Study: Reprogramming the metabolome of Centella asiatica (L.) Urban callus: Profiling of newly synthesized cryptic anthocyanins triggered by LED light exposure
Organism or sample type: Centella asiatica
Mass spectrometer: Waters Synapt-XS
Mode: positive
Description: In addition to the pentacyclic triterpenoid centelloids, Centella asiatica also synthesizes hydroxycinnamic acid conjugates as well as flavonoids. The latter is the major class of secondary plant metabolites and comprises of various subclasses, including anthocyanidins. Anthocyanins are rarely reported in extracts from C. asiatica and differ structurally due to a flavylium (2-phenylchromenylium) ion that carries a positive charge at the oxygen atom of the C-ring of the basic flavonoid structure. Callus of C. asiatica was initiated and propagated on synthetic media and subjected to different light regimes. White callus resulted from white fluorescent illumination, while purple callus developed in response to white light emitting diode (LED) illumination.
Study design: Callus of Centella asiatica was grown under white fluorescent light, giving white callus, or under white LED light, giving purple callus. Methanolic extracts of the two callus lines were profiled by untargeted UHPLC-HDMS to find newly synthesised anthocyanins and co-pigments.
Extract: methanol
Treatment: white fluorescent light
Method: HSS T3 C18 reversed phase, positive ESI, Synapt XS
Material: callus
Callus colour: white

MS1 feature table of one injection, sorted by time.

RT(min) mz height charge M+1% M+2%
5.09 280.127 2.4e2 - - -
5.10 588.292 3.2e2 - - -
5.10 588.303 2.3e2 - - -
5.12 158.976 3.2e2 - - -
5.12 171.162 2.2e2 - - -
5.14 400.215 2.7e2 - - -
5.14 312.158 2.5e2 - - -
5.15 224.146 2.5e2 - - -
5.15 200.007 2.7e2 - - -
5.15 222.138 2.5e2 - - -
5.17 211.128 4.4e2 - - -
5.17 203.161 3.8e2 - - -
5.17 362.152 3.8e2 - - -
5.17 588.294 3.6e2 - - -
5.17 229.164 2.4e2 - - -
5.17 312.158 2.2e2 - - -
5.18 325.121 3.5e2 - - -
5.20 304.133 2.8e2 - - -
5.20 384.222 2.2e2 - - -
5.21 304.145 2.6e2 - - -
5.21 146.074 4.2e2 - - -
5.22 194.137 3.4e2 - - -
5.22 421.264 2.3e2 - - -
5.22 170.076 5.7e2 - - -
5.22 571.212 2.6e2 1 45 -
5.23 170.078 5.0e2 - - -
5.23 159.107 4.9e2 - - -
5.23 246.148 3.3e2 - - -
5.23 384.217 2.4e2 - - -
5.24 541.253 2.6e2 1 33 -
5.25 207.123 4.4e2 - - -
5.25 144.094 4.2e2 - - -
5.26 546.276 2.6e2 - - -
5.27 541.245 2.2e2 - - -
5.27 357.244 2.2e2 - - -
5.28 224.149 2.5e2 - - -
5.28 357.192 3.9e2 - - -
5.29 358.136 2.5e2 - - -
5.29 233.172 3.5e2 - - -
5.29 280.124 2.9e2 - - -
5.29 354.319 2.4e2 - - -
5.29 363.154 2.4e2 - - -
5.30 158.976 2.4e2 - - -
5.30 701.283 2.2e2 - - -
5.31 455.241 2.8e2 - - -
5.31 355.262 2.9e2 - - -
5.31 158.018 2.5e2 - - -
5.31 227.159 3.7e2 - - -
5.32 209.574 3.1e2 - - -
5.33 358.142 2.2e2 - - -
5.33 701.261 2.4e2 1 32 -
5.34 270.218 4.4e2 - - -
5.34 355.267 3.0e2 - - -
5.34 384.227 2.8e2 - - -
5.34 250.088 2.5e2 - - -
5.35 209.574 3.4e2 - - -
5.35 358.136 3.4e2 - - -
5.36 400.219 5.8e2 - - -
5.36 358.193 2.3e2 - - -
5.37 721.230 2.6e2 - - -
5.37 305.142 2.5e2 - - -
5.37 213.059 3.5e2 - - -
5.38 428.220 2.4e2 - - -
5.39 176.091 4.1e2 - - -
5.39 203.158 6.7e2 - - -
5.39 199.115 4.1e2 - - -
5.39 213.061 4.0e2 - - -
5.39 701.273 3.5e2 1 37 -
5.39 730.223 3.2e2 - - -
5.39 730.242 2.8e2 - - -
5.39 409.130 2.5e2 - - -
5.39 392.077 2.3e2 - - -
5.39 171.165 2.3e2 - - -
5.40 181.103 8.0e2 - - -
5.40 363.148 3.2e2 - - -
5.41 699.291 2.3e2 1 29 -
5.41 354.169 3.0e2 - - -
5.41 250.088 2.6e2 - - -
5.41 384.223 4.7e2 - - -
5.41 359.129 3.1e2 - - -
5.41 158.020 2.4e2 - - -
5.42 354.173 3.6e2 - - -
5.42 311.155 3.0e2 - - -
5.42 329.210 2.8e2 - - -
5.42 259.140 2.3e2 - - -
5.42 171.163 2.5e2 - - -
5.43 545.317 2.2e2 - - -
5.44 544.282 3.1e2 - - -
5.44 336.154 2.8e2 - - -
5.44 358.199 2.3e2 - - -
5.44 721.244 2.2e2 - - -
5.44 382.203 3.7e2 - - -
5.44 209.568 2.2e2 - - -
5.45 677.316 4.0e2 - - -
5.45 701.277 2.8e2 - - -
5.45 270.218 7.3e2 - - -
5.45 181.105 4.9e2 - - -
5.45 363.137 2.9e2 - - -
5.45 289.110 2.6e2 - - -
5.46 382.208 4.4e2 - - -
5.46 213.057 3.5e2 - - -
5.46 384.214 3.0e2 - - -
5.46 230.090 2.6e2 - - -
5.46 311.150 3.8e2 - - -
5.47 311.155 3.6e2 - - -
5.47 209.574 2.2e2 - - -
5.47 290.114 2.6e2 - - -
5.47 667.357 2.2e2 - - -
5.48 336.160 3.1e2 - - -
5.48 213.144 4.5e2 - - -
5.48 158.976 2.2e2 - - -
5.49 384.219 2.4e2 - - -
5.49 543.266 4.6e2 - - -
5.49 188.088 2.7e2 - - -
5.49 336.168 2.7e2 - - -
5.50 356.136 2.7e2 - - -
5.50 180.167 4.0e2 - - -
5.50 200.007 2.9e2 - - -
5.52 158.018 2.9e2 - - -
5.52 280.122 2.7e2 - - -
5.52 322.143 4.0e2 - - -
5.52 191.010 2.2e2 - - -
5.54 304.204 3.6e2 - - -
5.54 453.256 2.3e2 - - -
5.54 543.268 3.1e2 - - -
5.54 408.169 2.6e2 1 25 -
5.54 699.314 2.3e2 - - -
5.54 200.009 2.2e2 - - -
5.54 281.138 2.2e2 - - -
5.55 330.212 3.3e2 - - -
5.55 261.147 6.7e2 - - -
5.55 667.372 3.2e2 1 34 -
5.56 543.274 2.7e2 - - -
5.56 356.133 2.3e2 - - -
5.57 455.233 2.2e2 - - -
5.57 367.088 3.5e2 - - -
5.57 330.206 2.2e2 - - -
5.57 384.230 2.3e2 - - -
5.58 667.363 3.5e2 1 35 -
5.58 224.150 2.8e2 - - -
5.59 474.215 3.2e2 1 39 -
5.59 367.090 4.3e2 - - -
5.60 355.131 2.7e2 - - -
5.60 305.142 2.4e2 - - -
5.61 378.123 2.2e2 - - -
5.62 340.162 4.4e2 - - -
5.62 730.236 3.2e2 - - -
5.62 502.197 7.3e2 1 28 -
5.62 247.133 2.8e2 - - -
5.63 715.270 3.4e2 - - -
5.63 211.127 3.9e2 - - -
5.63 383.077 2.2e2 - - -
5.64 209.574 3.7e2 - - -
5.65 281.132 3.0e2 - - -
5.65 721.225 2.7e2 - - -
5.65 731.229 2.2e2 - - -
5.65 250.087 2.2e2 - - -
5.66 305.136 2.7e2 - - -
5.67 730.248 2.6e2 - - -
5.67 385.251 2.5e2 - - -
5.67 358.141 3.0e2 1 24 -
5.68 230.089 3.3e2 - - -
5.68 250.087 3.2e2 - - -
5.68 721.236 3.6e2 - - -
5.68 224.148 2.9e2 - - -
5.68 344.212 2.3e2 - - -
5.69 611.212 3.7e2 - - -
5.69 329.224 2.4e2 - - -
5.69 379.118 2.3e2 - - -
5.69 277.141 2.2e2 - - -
5.70 266.139 8.0e2 - - -
5.70 715.267 2.8e2 - - -
5.71 378.123 2.2e2 - - -
5.71 199.115 6.2e2 - - -
5.71 730.226 4.5e2 - - -
5.71 259.138 4.1e2 - - -
5.71 281.125 2.7e2 - - -
5.71 158.017 2.3e2 - - -
5.72 358.194 4.0e2 - - -
5.72 384.221 3.6e2 1 25 -
5.72 699.293 2.2e2 - - -
5.72 428.181 6.4e2 1 27 -
5.72 701.279 4.2e2 - - -
5.72 730.243 2.7e2 - - -
5.72 731.242 2.4e2 1 44 46
5.73 428.193 5.9e2 - - -
5.73 209.575 3.3e2 - - -
5.73 189.058 2.2e2 - - -
5.74 400.213 6.3e2 1 23 -
5.74 611.230 3.3e2 - - -
5.75 224.147 2.5e2 - - -
5.75 701.288 2.3e2 - - -
5.75 611.218 3.9e2 - - -
5.78 227.161 4.0e2 - - -
5.78 262.151 3.5e2 - - -
5.78 285.126 2.3e2 - - -
5.79 280.121 2.6e2 - - -
5.79 423.217 4.1e2 1 44 -
5.79 330.197 4.1e2 - - -
5.81 224.149 3.4e2 - - -
